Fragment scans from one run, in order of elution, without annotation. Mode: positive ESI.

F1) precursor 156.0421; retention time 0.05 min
large, > 10 %: [72.9378 74.0971 90.9482 113.9640 115.9645 131.9744 156.0421]
small, ≤ 10 %: [53.9398 73.9384 74.9383 91.9490 108.9586 114.9655 130.0630 132.9764 133.9750]

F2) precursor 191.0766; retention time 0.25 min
large, > 10 %: [173.0298 191.0766]
small, ≤ 10 %: [62.9825 134.0186 174.0137 174.0323 174.9980]

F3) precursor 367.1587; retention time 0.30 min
large, > 10 %: [135.0029 140.0682 191.0403 191.0767]
small, ≤ 10 %: [74.0971 80.9484 141.0717 194.0223]

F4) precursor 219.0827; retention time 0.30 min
large, > 10 %: [62.9825 82.9455 87.9775 159.0505 177.0611 203.0404 219.0831]
small, ≤ 10 %: [85.0290 86.9936 90.9772 162.0501 178.0637 202.0568]

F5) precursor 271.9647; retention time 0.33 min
large, > 10 %: [80.9485 82.9455 214.0064]
small, ≤ 10 %: [62.9825 96.9221 98.9198 141.0661 212.9745 212.9999 215.0095 234.9815 271.9647]

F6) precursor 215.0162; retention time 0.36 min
large, > 10 %: [70.0659 72.0813 84.9602 215.0162]
small, ≤ 10 %: [62.9825 80.9486 85.9007 96.9224 102.0751 136.0482 154.9690 155.8116 162.0748 165.0077 166.1512]

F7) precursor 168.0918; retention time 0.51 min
large, > 10 %: [120.0810 121.0844 122.0878]
small, ≤ 10 %: [104.0580 132.0526]

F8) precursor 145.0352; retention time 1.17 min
large, > 10 %: [118.0653 122.0194]
small, ≤ 10 %: [84.9602 97.0080 99.0445 102.9706 104.0092 121.9662 145.0352]

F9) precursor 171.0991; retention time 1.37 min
large, > 10 %: [89.0714 107.9507 125.9609 130.9662 148.9769 171.0992]
small, ≤ 10 %: [88.9532 89.9405 120.0243 130.9021 160.2109 162.0885]

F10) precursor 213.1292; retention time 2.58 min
large, > 10 %: [84.9601 194.1152 195.1176 213.1293]
small, ≤ 10 %: [75.9505 88.0762 203.7679]

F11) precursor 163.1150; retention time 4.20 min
large, > 10 %: [72.9378 90.9481 113.9639 116.9664 131.9745 139.9821 140.0297]
small, ≤ 10 %: [100.0246 105.0342 108.9588 135.0807 163.1124]

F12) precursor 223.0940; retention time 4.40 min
large, > 10 %: [56.9656 157.0175 176.9808 182.9961 199.9968 201.0071 219.0176 223.0939]
small, ≤ 10 %: [154.1538 164.8767 188.9891]

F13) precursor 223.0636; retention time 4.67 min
large, > 10 %: [56.9656 112.0374 135.0955 176.9809 199.9963 219.0901 223.0625]

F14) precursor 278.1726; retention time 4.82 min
large, > 10 %: [278.1724]
small, ≤ 10 %: [67.0549 80.9484 95.0858 219.0566]

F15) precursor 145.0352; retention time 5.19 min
large, > 10 %: [84.9603 121.9664 122.0195]
small, ≤ 10 %: [62.9298 97.0082 102.9707 104.0091 145.0353]

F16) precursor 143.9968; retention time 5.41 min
large, > 10 %: [79.0185 84.9603 88.0237 102.9706 121.9663 122.0194]
small, ≤ 10 %: [56.9657 62.9299 97.0081 97.0290 103.9561 104.0092 116.9725 120.0240 120.9652 120.9811 134.0126]

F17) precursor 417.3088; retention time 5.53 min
large, > 10 %: [119.0856 120.0890 417.3085]
small, ≤ 10 %: [68.9939 121.0928 135.9633 140.0846 377.9425 393.2873]

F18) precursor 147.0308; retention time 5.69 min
large, > 10 %: [123.9645 124.0151 142.0255]
small, ≤ 10 %: [64.9279 97.0082 105.0703 105.9538 119.0857 122.0195 130.0290 147.0305]

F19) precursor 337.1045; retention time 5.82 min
large, > 10 %: [337.1039]
small, ≤ 10 %: [63.9906 221.1575 235.9176 236.0379 274.8798]

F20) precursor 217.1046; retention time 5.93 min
large, > 10 %: [80.9483 157.0262 217.1044]
small, ≤ 10 %: [70.0661 127.1285 182.0285]

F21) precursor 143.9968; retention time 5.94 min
large, > 10 %: [62.9298 79.0185 84.9603 88.0237 97.0080 102.9707 121.9664 122.0195]
small, ≤ 10 %: [56.9656 70.0134 97.0289 99.0446 103.9558 116.9719 120.0239 120.9651 120.9810 134.0126]

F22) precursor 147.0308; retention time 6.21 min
large, > 10 %: [64.9279 123.9646 124.0151 142.0254]
small, ≤ 10 %: [56.9656 97.0081 105.9540 122.0195 130.0285 147.0310]

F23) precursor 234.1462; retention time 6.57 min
large, > 10 %: [119.0854 121.1017 211.0638 234.1463]
small, ≤ 10 %: [56.9656 91.0549 105.0699 107.0858 115.0075 133.1010 173.1325 189.0436 209.8683 216.0590 229.0732]

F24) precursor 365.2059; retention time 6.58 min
large, > 10 %: [62.9825 365.2061]
small, ≤ 10 %: [52.8942 77.9693 94.9065 101.9765 116.9925 172.0467 224.1214 225.0853 242.3023 253.0811 347.1953]

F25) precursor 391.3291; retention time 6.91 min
large, > 10 %: [391.3318]
small, ≤ 10 %: [62.0297 73.9733 196.9666]

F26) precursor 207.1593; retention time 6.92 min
large, > 10 %: [81.0191 84.9603 94.0269 115.9643 133.9745 184.0015]
small, ≤ 10 %: [61.0540 102.9705 108.0954 143.9978 147.1056]

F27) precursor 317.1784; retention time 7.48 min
large, > 10 %: [317.1782]
small, ≤ 10 %: [56.9656 92.9990 132.0515 256.3202]

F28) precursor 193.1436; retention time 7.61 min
large, > 10 %: [58.0659 81.0191 94.0268 108.0423 135.0441]
small, ≤ 10 %: [95.0348 111.9688 122.8645 129.9792 136.0738 150.0894 164.1050]

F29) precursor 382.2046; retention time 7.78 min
large, > 10 %: [89.9644 352.1931 354.2087 355.2123 382.2027]
small, ≤ 10 %: [72.9379 90.9484 128.9634 129.0478 131.9744 134.9742 145.0429 145.9897 146.9738 172.0056 173.9851 188.0013 307.7103]

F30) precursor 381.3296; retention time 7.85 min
large, > 10 %: [129.0480 145.0427 354.2103 381.3278]
small, ≤ 10 %: [66.9521 133.0889 137.9817 161.0443 181.9649 184.1775 336.8761]

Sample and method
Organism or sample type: Rattus norvegicus
Mass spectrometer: Q Exactive
Treatment: control diet
Extract: methanol-water methanol-water (4:1)
Time: time point 4
Sleep: ad libitum
Material: blood plasma
Latitude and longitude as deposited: 42.06 N, 87.67 W
Strain: Sprague Dawley
Method: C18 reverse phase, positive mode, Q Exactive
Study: ONR Primary - Stool and Plasma
Tags: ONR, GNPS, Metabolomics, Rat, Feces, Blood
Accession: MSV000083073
